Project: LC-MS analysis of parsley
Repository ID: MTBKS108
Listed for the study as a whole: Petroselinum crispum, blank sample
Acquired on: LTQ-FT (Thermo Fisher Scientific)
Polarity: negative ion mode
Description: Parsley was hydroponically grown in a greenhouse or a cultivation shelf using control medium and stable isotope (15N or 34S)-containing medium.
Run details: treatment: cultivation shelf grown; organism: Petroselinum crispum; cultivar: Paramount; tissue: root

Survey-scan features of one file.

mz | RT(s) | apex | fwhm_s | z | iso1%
687.2075 | 4384 | 2.0e4 | 17 | 1 | 36
750.2117 | 4384 | 1.9e4 | 28 | - | -
253.0780 | 4384 | 1.9e4 | 16 | - | -
606.2855 | 4384 | 1.8e4 | 19 | 1 | 32
297.0767 | 4384 | 1.8e4 | 24 | - | -
748.6497 | 4384 | 1.6e4 | 30 | - | -
614.1589 | 4384 | 1.3e4 | 13 | - | -
539.1264 | 4384 | 1.3e4 | 34 | 1 | 40
854.1455 | 4386 | 3.3e4 | 18 | 1 | 49
562.9564 | 4388 | 2.6e4 | 30 | - | -
962.2553 | 4388 | 2.5e4 | 30 | - | -
843.1053 | 4388 | 2.4e4 | 34 | - | -
964.8378 | 4388 | 2.4e4 | 30 | - | -
959.6866 | 4388 | 2.1e4 | 32 | - | -
561.1989 | 4388 | 2.0e4 | 30 | - | -
563.8393 | 4388 | 1.9e4 | 30 | - | -
967.4341 | 4388 | 1.9e4 | 30 | - | -
747.0937 | 4388 | 1.6e4 | 30 | - | -
517.7197 | 4389 | 2.4e4 | 30 | - | -
614.7457 | 4389 | 2.1e4 | 30 | - | -
612.6504 | 4389 | 1.8e4 | 30 | - | -
1124.1289 | 4389 | 1.7e4 | 32 | - | -
673.2256 | 4389 | 1.7e4 | 30 | - | -
1127.6546 | 4389 | 1.7e4 | 28 | - | -
1120.6246 | 4389 | 1.7e4 | 30 | - | -
1122.3743 | 4389 | 1.6e4 | 30 | - | -
560.3241 | 4389 | 1.6e4 | 30 | - | -
675.7565 | 4389 | 1.6e4 | 30 | - | -
677.0290 | 4389 | 1.4e4 | 28 | - | -
614.1746 | 4389 | 1.4e4 | 13 | - | -
519.2151 | 4389 | 1.4e4 | 34 | 2 | 55
844.1162 | 4396 | 1.7e4 | 32 | 1 | 58
653.2865 | 4396 | 1.7e4 | 14 | 1 | 43
357.2182 | 4398 | 2.0e4 | 20 | - | -
628.0147 | 4400 | 1.5e4 | 20 | - | -
644.3005 | 4425 | 3.1e4 | 21 | 1 | 39
824.4155 | 4430 | 3.0e4 | 17 | 1 | 42
630.2850 | 4444 | 2.1e4 | 32 | 1 | 32
955.3182 | 4446 | 1.7e4 | 17 | 1 | 61
811.4858 | 4450 | 4.1e4 | 15 | 1 | 46
768.4256 | 4456 | 1.6e4 | 15 | 1 | 44
362.1793 | 4463 | 3.6e4 | 19 | 1 | 23
697.2279 | 4470 | 5.8e4 | 15 | 1 | 34
618.2487 | 4473 | 2.1e4 | 20 | 1 | 28
905.3029 | 4485 | 3.9e4 | 36 | 1 | 53
357.2182 | 4490 | 4.7e4 | 21 | 1 | 20
394.9757 | 4492 | 4.1e4 | 36 | 1 | 8
937.3073 | 4495 | 6.6e4 | 16 | 1 | 55
330.9797 | 4495 | 6.2e4 | 33 | 1 | 8
867.3809 | 4502 | 2.8e4 | 16 | 1 | 56
175.0243 | 4502 | 1.4e4 | 26 | - | -
594.2554 | 4504 | 4.2e4 | 24 | 1 | 29
479.1922 | 4504 | 2.2e4 | 26 | 1 | 27
564.2384 | 4504 | 2.1e4 | 21 | 1 | 34
763.4267 | 4514 | 5.4e4 | 18 | 1 | 42
891.3236 | 4522 | 1.6e4 | 28 | - | -
1455.4878 | 4526 | 1.6e4 | 16 | 1 | 100
790.2353 | 4526 | 1.6e4 | 18 | 1 | 38
856.2826 | 4526 | 1.4e4 | 20 | 1 | 53
763.2155 | 4528 | 1.4e4 | 18 | 1 | 41
435.2501 | 4532 | 3.1e4 | 22 | 1 | 25
357.2183 | 4532 | 2.0e4 | 22 | 1 | 20
955.3191 | 4532 | 1.7e4 | 18 | 1 | 60
594.2490 | 4532 | 1.3e4 | 20 | 1 | 33
181.0713 | 4542 | 1.4e4 | 126 | - | -
625.2078 | 4547 | 2.6e4 | 18 | 1 | 30
806.4181 | 4549 | 3.8e4 | 16 | 1 | 43
713.3522 | 4549 | 2.1e4 | 18 | 1 | 40
740.3701 | 4549 | 1.7e4 | 16 | 1 | 30
891.3237 | 4553 | 2.1e4 | 16 | 1 | 51
996.4243 | 4565 | 1.4e4 | 18 | 1 | 61
175.0249 | 4567 | 5.8e4 | 16 | 1 | 7
920.2923 | 4567 | 2.4e4 | 16 | 1 | 57
930.3771 | 4567 | 1.6e4 | 16 | 1 | 46
373.1657 | 4567 | 1.4e4 | 21 | 1 | 22
175.0243 | 4572 | 6.0e4 | 25 | 1 | 7
1371.5087 | 4574 | 1.6e4 | 14 | 1 | 85
1147.4579 | 4576 | 5.2e4 | 13 | 1 | 64
759.2657 | 4581 | 5.3e4 | 17 | 1 | 41
955.3185 | 4591 | 2.7e4 | 16 | 1 | 60
763.4268 | 4594 | 1.9e4 | 19 | 1 | 45
813.2550 | 4599 | 1.4e4 | 20 | 1 | 56
562.3148 | 4609 | 2.5e4 | 23 | 1 | 31
728.3575 | 4614 | 1.5e4 | 17 | 1 | 36
405.2393 | 4617 | 6.0e4 | 22 | 1 | 23
664.2543 | 4632 | 1.6e4 | 18 | 1 | 29
696.3315 | 4632 | 1.3e4 | 21 | 1 | 43
644.9595 | 4642 | 2.3e4 | 89 | - | -
677.3749 | 4642 | 1.8e4 | 18 | 1 | 32
533.2965 | 4645 | 4.1e4 | 21 | 1 | 28
937.3077 | 4650 | 2.0e4 | 18 | 1 | 55
181.0716 | 4655 | 1.3e4 | 213 | - | -
661.1841 | 4683 | 2.8e4 | 20 | 1 | 41
688.2029 | 4685 | 2.4e4 | 20 | 1 | 34
417.2394 | 4685 | 1.6e4 | 23 | 1 | 25
181.0716 | 4685 | 1.4e4 | 150 | - | -
1251.4269 | 4687 | 4.3e4 | 13 | 1 | 85
487.1398 | 4687 | 2.7e4 | 17 | 1 | 34
754.2504 | 4687 | 2.1e4 | 17 | 1 | 48
696.3322 | 4687 | 1.3e4 | 20 | 1 | 31
983.4349 | 4692 | 2.3e4 | 15 | 1 | 53
496.1825 | 4694 | 5.1e4 | 21 | 1 | 25
469.1634 | 4694 | 4.7e4 | 21 | 1 | 22
433.1868 | 4694 | 2.4e4 | 17 | 1 | 29
479.1924 | 4694 | 2.1e4 | 17 | 1 | 24
562.3150 | 4696 | 2.2e4 | 28 | 1 | 29
420.2140 | 4696 | 2.1e4 | 21 | 1 | 18
357.2183 | 4696 | 1.6e4 | 23 | 1 | 25
1102.4942 | 4702 | 2.6e4 | 17 | 1 | 54
834.5037 | 4704 | 4.9e4 | 15 | 1 | 43
910.4733 | 4704 | 3.1e4 | 17 | 1 | 52
935.2918 | 4706 | 7.1e4 | 19 | 1 | 53
953.3026 | 4706 | 1.7e4 | 34 | 1 | 49
279.2329 | 4710 | 2.2e4 | 13 | 1 | 24
658.3570 | 4712 | 2.0e4 | 21 | 1 | 26
1249.4109 | 4718 | 2.3e4 | 16 | 1 | 86
878.4934 | 4722 | 6.8e4 | 15 | 1 | 47
803.4233 | 4728 | 5.6e4 | 13 | 1 | 47
311.2227 | 4728 | 3.7e4 | 20 | 1 | 20
838.3951 | 4734 | 1.6e4 | 18 | 1 | 43
1055.5927 | 4734 | 1.4e4 | 13 | 1 | 53
438.2624 | 4738 | 1.3e4 | 20 | 1 | 21
653.3750 | 4741 | 2.2e4 | 19 | 1 | 30
181.0715 | 4741 | 1.4e4 | 40 | - | -
775.2388 | 4762 | 1.4e4 | 19 | 1 | 51
1249.4103 | 4764 | 2.2e4 | 47 | 1 | 78
725.2230 | 4790 | 6.3e4 | 18 | 1 | 43
953.5638 | 4794 | 7.1e4 | 16 | 1 | 46
822.3998 | 4799 | 2.2e4 | 20 | 1 | 44
953.3030 | 4799 | 1.4e4 | 16 | 1 | 60
631.3848 | 4823 | 2.2e4 | 21 | 1 | 31
677.3902 | 4823 | 1.3e4 | 23 | 1 | 47
822.3997 | 4836 | 1.7e4 | 21 | 1 | 48
1249.4101 | 4849 | 1.8e4 | 35 | 1 | 84
852.4107 | 4894 | 2.0e4 | 19 | 1 | 45
559.3121 | 4902 | 2.0e4 | 21 | 1 | 33
390.1742 | 4926 | 3.3e4 | 26 | 1 | 23
181.0712 | 4941 | 1.3e4 | 38 | 1 | 7
380.9766 | 4968 | 5.2e4 | 37 | 1 | 9
504.3098 | 4972 | 6.7e4 | 32 | 1 | 28
417.2396 | 4972 | 4.5e4 | 23 | 1 | 25
444.9727 | 4972 | 3.7e4 | 39 | 1 | 10
882.5140 | 4972 | 3.7e4 | 17 | 1 | 43
623.1923 | 4972 | 1.4e4 | 21 | 1 | 34
647.3676 | 4974 | 3.9e4 | 30 | 1 | 32
554.3021 | 4974 | 1.9e4 | 34 | 1 | 28
593.2732 | 4976 | 1.4e4 | 32 | 1 | 31
581.3208 | 4978 | 2.0e4 | 30 | 1 | 24
822.4004 | 4985 | 6.3e4 | 17 | 1 | 49
884.5297 | 4985 | 3.1e4 | 17 | 1 | 56
501.1554 | 5009 | 3.5e4 | 18 | 1 | 29
518.3251 | 5019 | 1.3e4 | 26 | 1 | 28
526.3151 | 5041 | 2.6e4 | 32 | 1 | 27
973.5544 | 5050 | 1.3e4 | 21 | 1 | 51
905.5640 | 5058 | 3.7e4 | 17 | 1 | 39
623.1919 | 5060 | 4.3e4 | 19 | 1 | 40
181.0713 | 5062 | 1.3e4 | 122 | - | -
971.6116 | 5067 | 2.1e4 | 21 | 1 | 45
389.2446 | 5079 | 1.9e4 | 22 | 1 | 25
1083.6644 | 5084 | 5.8e4 | 24 | 1 | 61
504.3098 | 5084 | 4.1e4 | 31 | 1 | 23
647.3675 | 5086 | 2.2e4 | 33 | 1 | 30
1249.4118 | 5100 | 1.5e4 | 23 | 1 | 90
478.2941 | 5104 | 1.9e4 | 25 | 1 | 26
377.2001 | 5113 | 4.0e4 | 26 | 1 | 23
470.2661 | 5113 | 1.6e4 | 21 | 1 | 25
404.2191 | 5116 | 2.6e4 | 23 | 1 | 23
1249.4111 | 5133 | 1.3e4 | 20 | 1 | 74
551.2993 | 5135 | 2.5e4 | 23 | 1 | 28
644.3650 | 5135 | 1.4e4 | 20 | 1 | 37
515.3226 | 5135 | 1.3e4 | 23 | 1 | 30
429.2969 | 5197 | 2.2e4 | 16 | 1 | 24
421.2625 | 5200 | 1.7e4 | 36 | - | -
453.2708 | 5204 | 2.2e4 | 33 | - | -
804.5058 | 5206 | 4.3e4 | 19 | 1 | 44
520.2161 | 5206 | 1.8e4 | 12 | 1 | 18
570.1984 | 5206 | 1.8e4 | 26 | 1 | 13
843.1054 | 5206 | 1.5e4 | 43 | - | -
1089.7996 | 5206 | 1.5e4 | 26 | - | -
561.3278 | 5214 | 6.8e4 | 19 | 1 | 30
372.2178 | 5221 | 3.0e4 | 17 | 1 | 24
578.2607 | 5223 | 3.4e4 | 25 | 1 | 31
822.4424 | 5226 | 1.5e4 | 17 | 1 | 47
485.1947 | 5228 | 5.9e4 | 20 | 1 | 25
609.2129 | 5233 | 1.3e4 | 18 | 1 | 42
512.2136 | 5236 | 1.6e4 | 23 | 1 | 28
175.0247 | 5251 | 1.7e4 | 10 | - | -
746.3912 | 5251 | 1.5e4 | 20 | 1 | 45
175.0243 | 5261 | 3.5e4 | 14 | 1 | 5
399.1812 | 5261 | 2.8e4 | 22 | 1 | 30
546.2346 | 5263 | 4.6e4 | 29 | 1 | 29
593.2240 | 5263 | 3.8e4 | 17 | 1 | 27
339.1602 | 5263 | 2.3e4 | 24 | 1 | 24
888.3020 | 5263 | 1.4e4 | 19 | 1 | 57
175.0249 | 5266 | 2.9e4 | 19 | 1 | 7
342.2073 | 5346 | 2.4e4 | 21 | 1 | 23
480.1874 | 5378 | 1.5e4 | 21 | 1 | 30
453.1684 | 5380 | 5.2e4 | 21 | 1 | 23
417.1918 | 5380 | 1.5e4 | 21 | 1 | 20
788.4009 | 5385 | 4.1e4 | 16 | 1 | 43
370.2022 | 5391 | 4.1e4 | 24 | 1 | 22
504.3097 | 5396 | 1.6e4 | 29 | 1 | 30
806.4053 | 5417 | 1.3e4 | 24 | 1 | 57
822.3997 | 5457 | 2.1e4 | 21 | 1 | 48
517.2442 | 5485 | 2.4e4 | 20 | 1 | 31
430.9733 | 5487 | 6.7e4 | 48 | - | -
494.9692 | 5487 | 6.5e4 | 48 | 1 | 9
471.2387 | 5487 | 1.9e4 | 22 | 1 | 27
806.4053 | 5505 | 3.2e4 | 21 | 1 | 46
517.2442 | 5560 | 2.1e4 | 24 | 1 | 25
471.2387 | 5560 | 1.8e4 | 24 | 1 | 34
480.3096 | 5608 | 1.4e4 | 68 | 1 | 24
1035.6641 | 5613 | 1.7e4 | 52 | 1 | 50
871.3760 | 5613 | 1.3e4 | 22 | 1 | 55
566.3461 | 5651 | 6.9e4 | 61 | 1 | 22
1088.7970 | 5677 | 1.4e4 | 13 | 1 | 99
1078.7684 | 5677 | 1.4e4 | 21 | 1 | 83
804.5059 | 5677 | 1.3e4 | 10 | 1 | 49
521.3120 | 5696 | 1.8e4 | 21 | 1 | 32
565.3535 | 5725 | 1.6e4 | 18 | 1 | 33
326.2250 | 5806 | 2.6e4 | 36 | 1 | 23
806.4055 | 5816 | 2.0e4 | 23 | 1 | 42
1088.7968 | 5826 | 4.5e4 | 10 | 1 | 83
804.5060 | 5826 | 3.7e4 | 10 | 1 | 53
1078.7682 | 5826 | 2.5e4 | 13 | 1 | 76
854.4884 | 5826 | 1.4e4 | 13 | 1 | 58
794.4771 | 5826 | 1.4e4 | 13 | 1 | 44
271.2279 | 5834 | 1.5e4 | 36 | 1 | 19
371.0991 | 5836 | 2.7e4 | 49 | 1 | 18
271.2278 | 5842 | 1.4e4 | 16 | - | -
1088.7969 | 5906 | 4.2e4 | 16 | 1 | 75
804.5059 | 5906 | 3.3e4 | 16 | 1 | 47
1078.7686 | 5906 | 2.6e4 | 19 | 1 | 82
794.4776 | 5906 | 1.4e4 | 16 | 1 | 47
784.4481 | 5906 | 1.4e4 | 21 | 1 | 44
854.4888 | 5906 | 1.4e4 | 16 | 1 | 61
595.2889 | 5945 | 1.8e4 | 179 | 1 | 28
471.2751 | 5953 | 5.7e4 | 22 | 1 | 28
407.2653 | 5953 | 2.4e4 | 35 | 1 | 22
340.2407 | 5968 | 1.8e4 | 25 | 1 | 22
583.3640 | 6009 | 2.0e4 | 17 | 1 | 44
454.2742 | 6024 | 1.5e4 | 19 | - | -
454.2741 | 6030 | 1.5e4 | 9 | - | -
271.2278 | 6033 | 2.6e4 | 7 | 1 | 31
271.2279 | 6037 | 5.7e4 | 11 | 1 | 14
679.5005 | 6039 | 1.8e4 | 15 | 1 | 41
397.2547 | 6044 | 2.0e4 | 193 | 1 | 19
653.4269 | 6046 | 1.8e4 | 16 | 1 | 38
444.2454 | 6046 | 1.3e4 | 30 | - | -
445.2393 | 6055 | 3.0e4 | 58 | - | -
549.3438 | 6057 | 2.0e4 | 12 | 1 | 41
444.2456 | 6060 | 1.3e4 | 53 | - | -
565.3536 | 6062 | 6.1e4 | 14 | 1 | 34
555.3248 | 6062 | 2.7e4 | 14 | 1 | 32
804.5063 | 6072 | 2.6e4 | 217 | - | -
454.2743 | 6072 | 2.1e4 | 51 | - | -
523.2471 | 6072 | 2.0e4 | 17 | 1 | 27
471.2752 | 6074 | 1.3e4 | 17 | 1 | 29
405.0870 | 6076 | 2.2e4 | 17 | 1 | 19
806.4059 | 6108 | 4.3e4 | 22 | 1 | 43
454.2743 | 6108 | 2.3e4 | 41 | - | -
686.4847 | 6111 | 1.3e4 | 367 | - | -
723.5271 | 6118 | 2.4e4 | 36 | 1 | 43
315.2541 | 6120 | 4.0e4 | 44 | 1 | 17
444.2456 | 6130 | 1.6e4 | 60 | - | -
805.5095 | 6130 | 1.3e4 | 148 | - | -
536.3083 | 6151 | 2.5e4 | 178 | 1 | 6
583.3526 | 6151 | 1.6e4 | 256 | - | -
407.2655 | 6154 | 2.5e4 | 189 | - | -
299.2592 | 6161 | 3.5e4 | 70 | 1 | 20
707.5323 | 6164 | 3.0e4 | 51 | 1 | 36
445.2393 | 6176 | 3.8e4 | 166 | 1 | 19
454.2745 | 6178 | 2.3e4 | 29 | - | -
444.2457 | 6190 | 1.9e4 | 72 | - | -
439.2837 | 6193 | 3.8e4 | 254 | 1 | 22
454.2745 | 6202 | 2.3e4 | 27 | - | -
505.3754 | 6202 | 1.4e4 | 213 | 1 | 25
621.4010 | 6207 | 1.7e4 | 17 | 1 | 38
635.4167 | 6210 | 1.9e4 | 17 | 1 | 42
573.3239 | 6227 | 3.3e4 | 223 | 1 | 21
470.2614 | 6230 | 2.1e4 | 84 | - | -
517.2613 | 6230 | 1.6e4 | 206 | 1 | 20
575.3209 | 6235 | 1.3e4 | 226 | - | -
687.5784 | 6250 | 2.1e4 | 206 | - | -
623.3721 | 6258 | 3.7e4 | 18 | 1 | 36
577.3749 | 6263 | 6.2e4 | 13 | 1 | 33
495.3465 | 6266 | 3.0e4 | 215 | - | -
685.4814 | 6284 | 3.1e4 | 327 | - | -
677.5498 | 6292 | 2.8e4 | 143 | - | -
265.1480 | 6297 | 1.5e4 | 18 | 1 | 7
482.7890 | 6313 | 2.6e4 | 12 | - | -
628.7189 | 6313 | 1.5e4 | 12 | 1 | 15
190.9286 | 6313 | 1.3e4 | 20 | - | -
190.9279 | 6313 | 1.3e4 | 19 | - | -
